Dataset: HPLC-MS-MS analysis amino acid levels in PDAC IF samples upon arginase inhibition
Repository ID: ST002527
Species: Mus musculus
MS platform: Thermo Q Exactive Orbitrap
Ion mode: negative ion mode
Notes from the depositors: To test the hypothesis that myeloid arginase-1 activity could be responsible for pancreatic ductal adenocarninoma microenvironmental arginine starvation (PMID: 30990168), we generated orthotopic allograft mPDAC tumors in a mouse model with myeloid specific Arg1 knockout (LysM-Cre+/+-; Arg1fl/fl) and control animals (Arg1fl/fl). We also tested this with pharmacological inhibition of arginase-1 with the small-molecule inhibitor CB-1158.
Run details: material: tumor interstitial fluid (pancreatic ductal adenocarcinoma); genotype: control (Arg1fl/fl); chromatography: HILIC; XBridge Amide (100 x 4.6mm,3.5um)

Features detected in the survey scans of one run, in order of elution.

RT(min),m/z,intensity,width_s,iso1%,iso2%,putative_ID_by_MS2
0.09,61.018,1.9e6,8,-,-,
0.11,60.017,2.3e6,8,-,-,
0.11,146.966,7.6e5,11,-,-,
0.19,65.014,2.6e6,23,-,-,
0.19,60.017,2.2e6,8,-,-,
0.27,61.988,9.3e5,6,-,-,
0.34,89.025,6.3e6,8,-,-,
0.37,89.025,6.4e6,29,-,-,
0.37,60.017,2.3e6,9,2,-,
0.47,89.025,6.1e6,9,-,-,
0.50,155.002,1.0e6,124,-,-,
0.52,88.041,9.4e5,5,-,-,
0.57,60.017,2.4e6,14,-,-,
0.60,61.018,2.0e6,25,-,-,
0.63,65.014,2.6e6,14,-,-,
0.63,60.017,2.2e6,6,-,-,
0.65,156.991,6.4e6,124,-,-,
0.65,61.988,8.4e5,23,-,-,
0.68,61.988,7.2e5,4,-,-,
0.73,60.017,2.2e6,6,2,-,
0.73,88.041,8.9e5,6,-,-,
0.81,88.041,9.6e5,9,-,-,
0.86,130.087,1.8e6,144,-,-,
0.88,89.025,6.2e6,22,-,-,
0.88,88.041,9.2e5,9,-,-,
0.96,61.018,2.0e6,23,-,-,
0.96,61.988,7.7e5,25,-,-,
1.09,65.014,2.7e6,17,-,-,
1.17,61.018,1.9e6,12,-,-,
1.27,65.014,3.0e6,14,-,-,
1.27,88.041,9.4e5,31,-,-,
1.40,89.025,6.1e6,22,-,-,
1.42,65.014,2.8e6,12,-,-,
1.45,61.018,1.9e6,5,-,-,
1.50,88.041,9.3e5,11,-,-,
1.50,61.988,7.5e5,6,-,-,
1.56,60.017,2.5e6,26,0,-,
1.58,89.025,6.2e6,25,-,-,
1.58,61.988,7.6e5,17,-,-,
1.68,88.041,9.5e5,18,-,-,
1.81,61.018,2.0e6,6,-,-,
1.84,65.014,2.9e6,17,-,-,
1.86,116.072,1.1e6,28,-,-,C5H10NO2-
1.97,60.017,2.4e6,9,-,-,
1.97,116.973,8.0e5,33,-,-,
2.02,60.017,2.3e6,6,-,-,
2.04,61.988,7.0e5,22,-,-,
2.10,89.025,6.0e6,17,-,-,
2.10,61.018,1.9e6,12,-,-,
2.12,60.017,2.4e6,8,-,-,
2.12,88.041,9.3e5,12,-,-,
2.17,60.017,2.4e6,6,-,-,
2.22,60.017,2.5e6,11,1,-,
2.22,61.018,2.0e6,8,-,-,
2.25,89.025,6.0e6,6,-,-,
2.25,65.014,3.2e6,19,-,-,
2.25,88.041,9.4e5,25,-,-,
2.28,61.988,7.2e5,17,-,-,
2.30,89.025,6.0e6,20,-,-,
2.43,61.018,1.9e6,25,-,-,
2.46,65.014,3.4e6,39,-,-,
2.46,60.017,2.2e6,8,2,-,
2.46,61.988,7.7e5,9,-,-,
2.48,89.025,6.0e6,17,-,-,
2.53,128.035,1.2e6,17,-,-,
2.53,155.002,1.0e6,20,-,-,
2.56,60.017,2.3e6,8,-,-,
2.56,134.895,1.1e6,35,-,-,
2.66,116.072,1.1e6,28,-,-,C5H10NO2-
2.71,61.988,7.2e5,12,-,-,
2.71,116.973,6.6e5,14,-,-,
2.74,89.025,5.6e6,5,-,-,
2.76,156.991,5.2e6,17,-,-,
2.79,60.017,2.5e6,22,-,-,
2.84,116.072,1.1e6,17,-,-,C5H10NO2-
2.89,60.017,2.5e6,6,2,-,
2.95,89.025,6.0e6,14,-,-,
2.95,60.017,2.4e6,6,-,-,
3.00,61.988,7.5e5,37,-,-,
3.07,65.014,2.8e6,81,-,-,
3.15,89.025,6.2e6,33,-,-,
3.15,60.017,2.6e6,19,2,-,
3.25,130.087,1.8e6,22,-,-,
3.25,128.035,1.2e6,39,-,-,C5H6NO3-
3.28,459.294,2.7e6,9,28,3,
3.28,116.072,1.2e6,36,-,-,C5H10NO2-
3.28,136.892,8.0e5,40,-,-,
3.31,465.305,1.3e6,9,25,3,
3.31,250.145,1.3e6,11,12,-,
3.31,155.002,1.1e6,36,-,-,
3.36,165.041,5.2e6,15,3,6,
3.36,223.028,1.2e6,14,-,-,
3.39,239.060,6.1e6,15,-,-,
3.39,313.079,3.7e6,13,-,-,
3.39,240.059,7.9e5,13,10,6,
3.39,105.960,7.0e5,11,-,-,
3.39,314.078,6.9e5,12,-,-,
3.41,134.895,2.6e6,40,-,-,
3.41,128.035,1.3e6,6,-,-,
3.41,231.175,1.2e6,16,17,-,
3.43,119.035,3.3e6,210,4,-,
3.43,61.018,2.5e6,26,-,-,
3.43,155.002,1.2e6,13,-,-,
3.48,60.017,5.0e6,9,-,-,
3.51,449.341,1.2e6,13,-,-,
3.53,265.148,1.4e7,13,12,5,
3.53,445.354,6.8e6,11,27,7,
3.53,339.200,6.7e6,14,18,5,
3.53,473.384,3.2e6,8,33,-,
3.53,104.332,3.1e6,6,-,-,
3.53,395.246,2.2e6,7,20,-,
3.53,421.310,2.1e6,13,25,28,
3.53,309.174,1.0e6,16,28,-,
3.55,311.169,2.7e7,11,17,4,
3.55,305.216,2.3e7,11,15,4,
3.55,325.185,2.1e7,11,16,4,
3.55,297.153,1.4e7,10,-,-,
3.55,319.232,6.6e6,11,20,6,
3.55,293.179,1.5e6,20,14,-,
3.55,431.338,1.1e6,11,-,-,
3.58,403.307,8.5e6,14,19,4,
3.58,60.016,1.1e6,13,-,-,
3.58,104.583,7.2e5,14,-,-,
3.60,417.322,1.2e9,14,26,4,
3.60,400.307,2.4e7,14,21,4,
3.60,434.266,6.5e6,11,21,-,
3.60,415.307,5.5e6,14,26,-,
3.60,374.246,3.5e6,14,24,-,
3.60,104.333,3.5e6,7,-,-,
3.60,365.343,2.8e6,10,28,-,
3.60,367.359,2.2e6,11,30,-,
3.60,417.094,2.1e6,14,38,-,
3.60,199.007,1.7e6,13,-,-,
3.60,417.558,1.5e6,14,27,-,
3.60,205.160,1.0e6,35,21,-,
3.60,203.002,7.4e5,13,-,-,
3.60,447.334,7.1e5,11,-,-,
3.62,393.278,1.7e8,19,23,31,
3.62,277.184,6.6e7,11,14,4,
3.62,291.200,4.9e7,11,15,3,
3.62,309.280,4.6e6,10,17,-,
3.62,252.073,4.3e6,11,8,8,
3.62,359.296,3.8e6,8,33,-,
3.62,410.222,3.5e6,14,16,37,
3.62,204.981,3.2e6,14,9,-,
3.62,363.327,3.1e6,8,18,-,
3.62,311.296,2.9e6,10,27,-,
3.62,61.988,2.5e6,20,-,-,
3.62,298.157,2.1e6,11,-,-,
3.62,339.327,2.1e6,8,20,-,
3.62,357.281,1.6e6,7,29,-,
3.62,335.296,1.5e6,8,-,-,
3.62,128.035,1.5e6,66,-,-,C5H6NO3-
3.62,321.044,1.3e6,11,22,-,
3.62,283.110,1.3e6,11,18,-,
3.62,79.957,1.3e6,13,-,-,
3.62,337.312,8.6e5,10,28,-,
3.62,461.348,6.9e5,13,-,-,
3.65,389.291,1.4e8,15,23,3,
3.65,331.264,2.4e7,10,25,3,
3.65,431.302,7.2e6,11,27,-,
3.65,329.249,7.0e6,11,23,-,
3.65,372.276,2.2e6,15,24,-,
3.65,116.929,2.0e6,15,-,-,
3.65,333.280,8.0e5,8,-,-,
3.65,391.264,7.1e5,18,-,-,
3.67,188.986,1.9e7,12,7,5,
3.67,473.218,1.5e7,14,30,6,
3.67,187.007,6.4e6,10,8,5,
3.67,491.360,1.2e6,12,-,-,
3.67,375.275,8.9e5,15,-,-,
3.69,327.233,2.6e7,11,24,2,
3.69,365.247,9.5e6,17,22,31,
3.69,305.249,8.0e6,12,21,-,
3.69,307.264,6.3e6,12,21,-,
3.69,407.257,3.6e6,15,24,28,
3.69,433.317,3.3e6,12,22,-,
3.69,467.315,1.8e6,12,24,-,
3.71,303.233,1.3e8,12,21,2,
3.71,283.264,7.5e7,15,18,2,
3.71,449.173,3.8e6,14,22,33,
3.71,409.273,2.4e6,14,27,28,
3.71,217.053,1.0e6,10,-,-,
3.74,281.249,7.5e7,12,19,-,
3.74,172.991,4.0e7,11,6,4,
3.74,89.025,5.7e6,12,-,-,
3.74,153.019,3.1e6,12,8,-,
3.74,253.018,3.0e6,10,13,-,
3.74,301.218,1.2e6,12,26,59,
3.76,279.233,1.2e8,11,20,2,
3.76,421.156,6.9e6,11,19,29,
3.76,445.200,2.2e6,12,22,-,
3.76,269.248,1.1e6,12,21,-,
3.76,267.233,7.2e5,11,-,-,
3.78,255.233,1.3e8,14,17,1,
3.78,277.217,3.6e6,11,20,19,
3.78,236.096,3.2e6,10,9,6,
3.78,445.187,1.3e6,12,-,-,
3.78,315.254,1.2e6,13,23,-,
3.78,377.211,7.8e5,14,28,-,
